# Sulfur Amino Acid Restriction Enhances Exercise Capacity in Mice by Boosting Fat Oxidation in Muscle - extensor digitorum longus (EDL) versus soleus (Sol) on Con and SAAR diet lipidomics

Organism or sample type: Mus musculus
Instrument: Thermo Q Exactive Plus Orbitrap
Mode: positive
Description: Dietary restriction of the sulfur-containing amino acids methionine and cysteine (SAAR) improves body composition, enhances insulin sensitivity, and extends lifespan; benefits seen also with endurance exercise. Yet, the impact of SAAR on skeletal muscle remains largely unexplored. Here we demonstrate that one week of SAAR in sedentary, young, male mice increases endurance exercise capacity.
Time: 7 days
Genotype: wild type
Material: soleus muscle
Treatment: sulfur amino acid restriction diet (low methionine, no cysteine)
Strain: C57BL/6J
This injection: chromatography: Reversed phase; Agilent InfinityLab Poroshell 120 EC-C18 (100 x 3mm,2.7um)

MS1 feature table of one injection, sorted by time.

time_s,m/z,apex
341,262.981,7.7e4
342,477.325,1.9e5
342,318.263,1.1e5
345,370.258,1.7e5
346,364.196,2.7e5
346,341.156,1.4e5
346,270.148,1.4e5
348,601.283,1.2e5
348,277.140,9.9e4
351,317.174,1.2e5
352,464.321,1.0e5
352,491.341,8.7e4
352,567.321,7.7e4
354,314.232,1.3e5
354,597.332,8.3e4
355,261.109,5.7e5
355,482.296,1.8e5
355,516.250,1.2e5
355,529.384,1.1e5
355,348.237,9.3e4
355,513.230,7.1e4
355,362.253,6.9e4
358,510.327,2.2e5
358,524.343,1.1e5
358,550.286,8.6e4
359,527.246,1.6e5
359,453.209,1.1e5
359,457.241,9.8e4
359,399.198,9.0e4
359,563.362,8.4e4
359,287.164,8.2e4
361,441.209,4.6e5
361,499.251,2.7e5
361,454.264,1.5e5
361,603.298,1.2e5
361,432.222,9.6e4
362,395.225,2.6e5
362,399.177,2.0e5
362,325.143,1.7e5
362,360.180,1.5e5
362,380.227,9.6e4
362,410.289,9.0e4
364,596.327,4.0e5
364,715.384,1.4e5
364,535.367,1.1e5
365,522.291,6.3e5
365,416.264,4.5e5
365,345.190,2.0e5
365,599.346,1.6e5
365,332.206,1.4e5
365,746.416,1.4e5
365,487.215,1.2e5
365,339.216,1.2e5
367,626.374,5.1e5
367,556.296,4.6e5
367,630.332,2.8e5
367,638.338,2.6e5
367,704.369,1.7e5
367,605.326,1.2e5
368,822.432,6.3e5
368,641.347,5.3e5
368,753.350,4.4e5
368,446.274,4.2e5
368,564.301,4.0e5
368,419.238,3.5e5
368,702.390,3.2e5
368,670.400,3.2e5
368,730.421,2.7e5
368,700.410,2.7e5
368,597.367,2.6e5
368,578.317,2.4e5
368,728.406,2.3e5
368,344.242,2.3e5
368,830.473,1.4e5
368,827.387,1.4e5
368,421.262,1.4e5
368,423.198,1.3e5
369,598.343,6.0e5
369,482.259,5.8e5
369,756.436,5.1e5
369,642.369,3.8e5
369,383.167,3.8e5
369,568.315,3.1e5
369,672.380,2.8e5
369,400.305,2.8e5
369,334.185,2.4e5
369,506.259,2.0e5
369,463.309,2.0e5
369,716.405,1.9e5
369,520.275,1.6e5
369,480.244,1.5e5
369,342.191,1.5e5
369,344.206,1.2e5
369,561.251,1.1e5
369,425.252,1.1e5
371,712.411,2.5e5
371,896.468,2.2e5
371,621.251,2.0e5
372,568.332,6.5e5
372,654.369,3.9e5
372,547.215,3.0e5
372,504.280,2.6e5
372,802.442,1.5e5
372,529.262,1.3e5
372,551.325,1.3e5
374,408.222,6.5e5
374,367.172,5.8e5
374,640.390,5.7e5
374,536.342,5.7e5
374,478.301,4.7e5
374,530.332,3.7e5
374,610.379,3.5e5
374,534.291,2.4e5
374,510.317,2.3e5
374,565.341,2.2e5
374,626.338,2.1e5
374,475.309,2.0e5
374,590.286,1.9e5
374,588.338,1.8e5
374,639.378,1.5e5
374,594.312,1.5e5
374,598.307,1.3e5
374,451.273,1.2e5
374,542.332,1.0e5
375,612.358,5.7e5
375,732.400,5.6e5
375,602.353,2.5e5
375,341.232,2.2e5
375,566.280,1.6e5
376,806.437,3.0e5
376,490.264,2.5e5
376,440.336,1.5e5
376,436.233,1.5e5
376,804.421,1.4e5
376,880.473,1.4e5
376,585.288,1.3e5
376,517.275,1.3e5
378,331.190,6.7e5
378,589.283,6.4e5
378,663.319,5.6e5
378,580.369,5.4e5
378,316.248,4.6e5
378,737.356,2.7e5
378,491.304,2.1e5
378,714.426,2.0e5
378,684.416,1.8e5
378,401.216,1.4e5
379,368.242,5.9e5
379,450.321,3.3e5
379,398.289,2.9e5
379,686.395,2.7e5
379,438.321,2.3e5
379,654.406,2.1e5
379,275.164,2.1e5
379,372.274,2.0e5
379,507.299,1.6e5
379,657.352,1.6e5
381,580.332,6.1e5
381,523.330,5.1e5
381,478.264,4.5e5
381,560.343,3.7e5
381,552.301,3.4e5
381,396.274,3.3e5
381,473.178,3.1e5
381,730.385,2.6e5
381,518.296,2.5e5
381,652.354,2.4e5
381,378.248,2.0e5
381,652.317,1.9e5
381,814.479,1.5e5
381,528.316,1.4e5
381,530.296,1.3e5
381,526.337,1.2e5
381,521.315,1.1e5
382,638.374,4.6e5
382,610.343,3.2e5
382,646.379,2.8e5
382,502.301,2.7e5
382,647.325,2.1e5
382,684.380,2.1e5
382,524.270,1.7e5
382,544.311,1.4e5
382,412.269,1.1e5
384,506.296,6.3e5
384,450.269,5.9e5
384,536.306,4.8e5
384,552.337,4.0e5
384,500.322,3.9e5
384,740.442,3.8e5
384,562.322,3.7e5
384,594.385,3.5e5
384,636.359,3.4e5
384,544.348,2.7e5
384,558.327,2.1e5
384,698.432,1.9e5
384,632.364,1.8e5
384,586.343,1.8e5
384,514.301,1.7e5
384,668.422,1.7e5
384,708.380,1.7e5
